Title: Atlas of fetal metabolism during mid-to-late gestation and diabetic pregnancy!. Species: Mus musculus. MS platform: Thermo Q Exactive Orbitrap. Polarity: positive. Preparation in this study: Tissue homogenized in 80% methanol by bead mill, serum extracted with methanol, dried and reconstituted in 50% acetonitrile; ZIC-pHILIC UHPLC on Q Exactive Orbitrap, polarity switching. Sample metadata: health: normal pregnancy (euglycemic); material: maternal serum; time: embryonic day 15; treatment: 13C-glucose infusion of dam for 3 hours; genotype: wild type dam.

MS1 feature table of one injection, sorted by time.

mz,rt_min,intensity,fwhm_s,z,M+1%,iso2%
88.1123,8.23,6.7e4,15,-,-,-
158.0443,8.23,6.7e4,25,-,-,-
673.0641,8.23,5.4e4,18,-,-,-
215.0935,8.23,4.3e4,47,-,-,-
102.0554,8.23,4.1e4,44,-,-,-
329.0037,8.23,3.8e4,28,-,-,-
173.0204,8.28,2.4e5,22,-,-,-
293.1561,8.28,2.2e5,28,-,-,-
310.0205,8.28,2.1e5,21,-,-,-
668.0687,8.28,1.7e5,21,-,-,-
669.0696,8.28,1.5e5,25,-,-,-
670.0683,8.28,1.3e5,22,-,-,-
371.0366,8.28,1.2e5,21,-,-,-
256.1643,8.28,1.2e5,78,-,-,-
176.1640,8.28,9.8e4,31,-,-,-
685.0467,8.28,8.1e4,21,1,69,58
251.0078,8.28,7.8e4,18,-,-,-
373.0349,8.28,5.4e4,12,-,-,-
982.1277,8.28,4.1e4,18,-,-,-
984.1258,8.28,4.0e4,18,1,74,-
256.2625,8.28,3.8e4,125,-,-,-
342.0100,8.28,3.8e4,12,-,-,-
253.0057,8.28,3.6e4,15,-,-,-
523.0697,8.28,3.5e4,28,-,-,-
125.0707,8.28,3.3e4,89,-,-,-
245.1123,8.28,3.0e4,12,-,-,-
161.0915,8.28,2.9e4,18,-,-,-
212.1049,8.33,9.5e4,44,-,-,-
212.0112,8.33,9.4e4,65,-,-,-
144.9817,8.33,6.9e4,44,-,-,-
664.0739,8.33,5.6e4,22,-,-,-
212.1028,8.33,5.0e4,86,-,-,-
679.0504,8.33,2.9e4,16,-,-,-
376.9923,8.33,2.7e4,19,-,-,-
257.0605,8.33,2.4e4,12,-,-,-
124.0966,8.33,2.3e4,31,-,-,-
252.1435,8.33,2.2e4,28,-,-,-
212.1113,8.33,2.1e4,22,-,-,-
351.0106,8.39,2.3e5,22,-,-,-
195.0420,8.39,1.8e5,22,-,-,-
212.1267,8.39,1.0e5,57,-,-,-
279.1280,8.39,1.0e5,22,1,29,-
360.1485,8.39,8.4e4,34,-,-,-
205.0812,8.39,7.8e4,22,-,-,-
146.0265,8.39,6.5e4,31,-,-,-
375.9921,8.39,4.9e4,25,-,-,-
473.0084,8.39,4.4e4,53,-,-,-
228.1952,8.39,3.2e4,44,-,-,-
186.1062,8.39,2.6e4,28,-,-,-
257.1486,8.39,2.5e4,28,-,-,-
353.0089,8.39,2.2e4,16,-,-,-
306.1474,8.39,1.8e4,16,-,-,-
471.0045,8.44,2.4e5,63,-,-,-
326.1252,8.44,8.2e4,22,-,-,-
235.0519,8.44,7.9e4,25,-,-,-
168.0286,8.44,6.8e4,22,-,-,-
235.0817,8.44,6.5e4,19,-,-,-
236.0887,8.44,6.2e4,25,-,-,-
428.0348,8.44,6.0e4,19,-,-,-
235.1340,8.44,5.2e4,19,-,-,-
305.1441,8.44,5.1e4,22,-,-,-
617.1771,8.44,3.7e4,44,-,-,-
212.1079,8.44,3.4e4,22,-,-,-
212.0524,8.44,3.3e4,19,-,-,-
146.9798,8.44,2.6e4,28,-,-,-
235.1074,8.44,2.6e4,16,-,-,-
343.1221,8.44,2.4e4,19,-,-,-
78.7687,8.44,1.8e4,25,-,-,-
246.1327,8.44,1.8e4,19,-,-,-
126.1024,8.49,1.9e5,29,-,-,-
212.0133,8.49,1.2e5,41,-,-,-
212.0838,8.49,8.4e4,50,-,-,-
234.9972,8.49,8.4e4,19,-,-,-
231.0967,8.49,6.6e4,25,-,-,-
241.1536,8.49,6.2e4,131,-,-,-
314.9311,8.49,6.0e4,35,-,-,-
109.0761,8.49,2.8e4,16,-,-,-
100.0758,8.49,2.4e4,31,-,-,-
176.0661,8.54,2.1e5,22,1,15,-
212.0426,8.54,1.2e5,19,-,-,-
255.0634,8.54,3.8e4,16,-,-,-
112.0869,8.54,2.3e4,31,-,-,-
555.0888,8.54,2.3e4,19,-,-,-
323.1799,8.60,1.2e5,22,-,-,-
315.0157,8.60,6.3e4,38,-,-,-
175.0821,8.60,5.2e4,19,-,-,-
191.0656,8.60,4.8e4,19,-,-,-
257.0736,8.60,3.7e4,16,-,-,-
669.2205,8.60,3.7e4,16,-,-,-
651.1060,8.60,3.2e4,35,-,-,-
526.1514,8.60,2.8e4,25,-,-,-
327.0066,8.60,2.5e4,32,-,-,-
332.0559,8.60,2.3e4,22,-,-,-
365.1038,8.60,2.1e4,13,-,-,-
260.0520,8.60,2.1e4,13,-,-,-
337.0479,8.65,2.4e5,59,-,-,-
122.0269,8.65,1.8e5,113,-,-,-
371.1854,8.65,1.4e5,28,-,-,-
122.0810,8.65,6.1e4,38,-,-,-
263.0124,8.65,3.8e4,16,-,-,-
